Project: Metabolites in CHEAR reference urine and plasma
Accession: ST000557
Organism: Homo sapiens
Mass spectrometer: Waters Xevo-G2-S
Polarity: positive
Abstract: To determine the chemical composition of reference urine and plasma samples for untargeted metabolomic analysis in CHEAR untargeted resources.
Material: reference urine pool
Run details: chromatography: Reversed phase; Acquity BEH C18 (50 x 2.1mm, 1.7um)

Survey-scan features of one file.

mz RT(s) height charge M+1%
98.984 401 6.5e2 - -
242.274 402 4.3e2 - -
234.957 402 4.2e2 - -
193.926 402 3.3e2 - -
242.300 403 2.4e2 - -
90.009 403 2.2e2 - -
109.019 404 3.7e2 - -
309.163 406 2.2e2 - -
325.161 407 2.6e2 - -
102.538 407 2.1e2 - -
81.518 408 3.7e2 - -
163.088 408 3.4e2 - -
163.084 409 6.0e2 - -
113.961 410 3.4e2 - -
193.929 410 3.2e2 - -
234.949 410 3.0e2 - -
98.990 411 3.5e2 - -
110.158 412 3.4e2 - -
110.522 414 9.0e2 - -
167.012 414 2.3e2 - -
102.534 414 2.3e2 - -
125.992 415 2.6e2 - -
183.983 415 2.4e2 - -
111.024 417 6.6e2 - -
98.980 417 3.3e2 - -
139.985 418 2.1e2 - -
279.100 421 5.2e2 - -
90.010 421 3.3e2 - -
110.517 422 4.1e2 - -
154.992 422 3.2e2 - -
103.956 423 2.3e2 - -
242.286 424 6.8e2 - -
110.155 424 4.9e2 - -
125.987 425 4.4e2 - -
182.962 425 3.2e2 - -
193.934 425 2.7e2 - -
146.977 427 2.7e2 - -
291.905 427 2.5e2 - -
157.999 427 2.2e2 - -
183.003 428 2.7e2 - -
125.992 429 2.8e2 - -
291.911 429 2.5e2 - -
137.998 430 4.5e2 - -
81.517 430 4.5e2 - -
90.009 430 3.4e2 - -
234.955 430 3.0e2 - -
112.016 431 3.8e2 - -
144.990 431 3.6e2 - -
102.034 432 1.7e3 - -
113.966 432 5.4e2 - -
98.988 432 5.2e2 - -
279.097 433 8.2e2 - -
90.525 436 2.3e2 - -
98.513 437 2.1e3 1 11
279.091 437 6.4e2 - -
154.989 437 3.9e2 - -
110.526 438 4.1e2 - -
99.510 438 2.6e2 - -
146.982 439 3.6e2 - -
194.123 439 2.5e2 - -
133.065 439 2.1e2 - -
109.019 440 2.2e2 - -
242.283 441 5.5e2 - -
167.007 441 2.6e2 - -
102.041 442 4.1e2 - -
99.014 443 2.8e2 - -
154.993 444 2.9e2 - -
234.943 445 2.8e2 - -
234.963 446 2.4e2 - -
110.153 448 3.0e2 - -
193.932 448 2.8e2 - -
113.971 449 2.1e2 - -
182.962 451 2.7e2 - -
88.505 452 2.9e2 - -
279.080 452 2.1e2 - -
98.517 453 1.1e3 - -
100.506 454 1.0e3 1 12
236.945 454 4.7e2 - -
90.004 454 3.1e2 - -
158.003 455 2.1e2 - -
100.512 456 1.5e3 - -
94.047 456 1.5e3 - -
112.519 457 8.1e2 - -
125.986 457 7.2e2 - -
82.539 457 6.2e2 - -
236.949 457 3.6e2 - -
145.981 457 2.1e2 - -
99.513 458 4.3e3 - -
111.522 458 2.2e3 - -
100.015 458 3.9e2 - -
95.042 458 3.7e2 - -
291.887 458 2.6e2 - -
111.021 459 2.7e4 - -
112.019 459 7.8e3 - -
184.987 459 2.9e3 - -
186.981 459 8.6e2 - -
143.954 459 3.8e2 - -
110.530 459 2.1e2 - -
91.505 460 7.0e3 - -
98.964 460 1.4e3 - -
115.965 460 8.3e2 - -
113.018 460 7.8e2 - -
112.522 460 7.7e2 - -
143.959 460 5.9e2 - -
165.993 460 4.7e2 - -
92.501 460 4.5e2 - -
236.962 460 4.2e2 - -
100.958 460 4.2e2 - -
186.965 460 2.5e2 - -
139.988 461 9.2e4 1 1
90.507 461 2.4e4 - -
111.156 461 1.8e3 - -
98.960 461 1.5e3 - -
100.510 461 1.4e3 - -
91.008 461 1.2e3 - -
157.000 461 5.4e2 - -
92.005 461 5.0e2 - -
142.135 461 4.3e2 - -
91.015 461 2.9e2 - -
93.504 461 2.6e2 - -
92.505 462 8.1e2 - -
289.890 462 3.0e2 - -
145.987 462 2.9e2 - -
193.935 462 2.6e2 - -
143.977 463 9.9e2 - -
255.942 463 6.5e2 - -
185.003 463 4.9e2 - -
156.990 463 4.1e2 - -
287.910 463 3.7e2 - -
135.998 463 2.0e2 - -
151.036 464 9.7e3 1 9
110.009 464 7.0e3 - -
73.532 464 5.7e3 1 4
123.041 464 2.5e3 1 13
82.538 464 1.1e3 - -
74.033 464 1.1e3 - -
82.013 464 9.7e2 - -
115.978 464 5.1e2 - -
180.993 464 4.7e2 - -
74.528 464 4.6e2 - -
125.980 464 4.2e2 - -
111.975 464 3.8e2 - -
114.104 464 3.0e2 - -
109.018 464 2.8e2 - -
234.959 464 2.6e2 - -
94.046 465 3.2e3 1 7
139.965 465 8.9e2 - -
74.530 465 7.1e2 - -
94.547 465 7.1e2 - -
95.047 465 4.2e2 - -
82.019 465 3.9e2 - -
83.037 465 2.1e2 - -
144.982 466 4.7e2 - -
102.036 467 3.3e2 - -
193.927 468 5.1e2 - -
135.992 468 3.1e2 - -
167.018 468 2.8e2 - -
186.969 468 2.7e2 - -
183.982 469 7.2e2 - -
183.995 469 6.5e2 - -
114.099 469 6.5e2 - -
287.904 469 4.7e2 - -
90.008 470 3.0e3 - -
97.970 470 1.2e3 - -
146.980 470 2.3e2 - -
141.959 471 7.1e4 1 1
89.507 471 5.5e4 - -
182.985 471 4.9e4 1 3
137.988 471 2.5e4 - -
113.964 471 1.5e4 - -
154.991 471 4.3e3 - -
96.962 471 2.5e3 - -
138.994 471 1.7e3 - -
287.887 471 1.4e3 - -
184.997 471 8.8e2 - -
110.151 471 6.8e2 - -
111.969 471 3.8e2 - -
98.962 471 3.4e2 - -
181.000 471 2.9e2 - -
100.505 472 3.5e2 - -
334.872 472 3.1e2 - -
110.521 473 1.6e3 - -
172.954 473 4.0e2 - -
185.964 473 3.1e2 - -
111.965 473 2.9e2 - -
99.008 473 2.8e2 - -
157.001 473 2.1e2 - -
194.115 474 2.1e2 - -
110.021 475 1.7e4 - -
135.996 475 6.6e2 - -
99.017 475 4.2e2 - -
102.030 475 4.0e2 - -
97.516 475 2.9e2 - -
110.532 475 2.6e2 - -
156.989 475 2.2e2 - -
125.988 476 7.6e2 - -
167.014 476 3.7e2 - -
115.974 476 3.0e2 - -
61.007 476 2.0e2 - -
89.009 477 6.2e2 - -
102.034 477 5.2e2 - -
89.584 477 2.4e2 - -
81.521 478 1.3e3 - -
109.024 478 7.4e2 - -
279.096 478 3.7e2 - -
185.975 478 2.3e2 - -
98.513 479 4.4e3 - -
88.510 479 1.4e3 - -
184.981 479 6.4e2 - -
234.954 479 5.9e2 - -
99.012 479 5.4e2 - -
115.983 479 3.3e2 - -
140.963 479 2.9e2 - -
182.954 479 2.0e2 - -
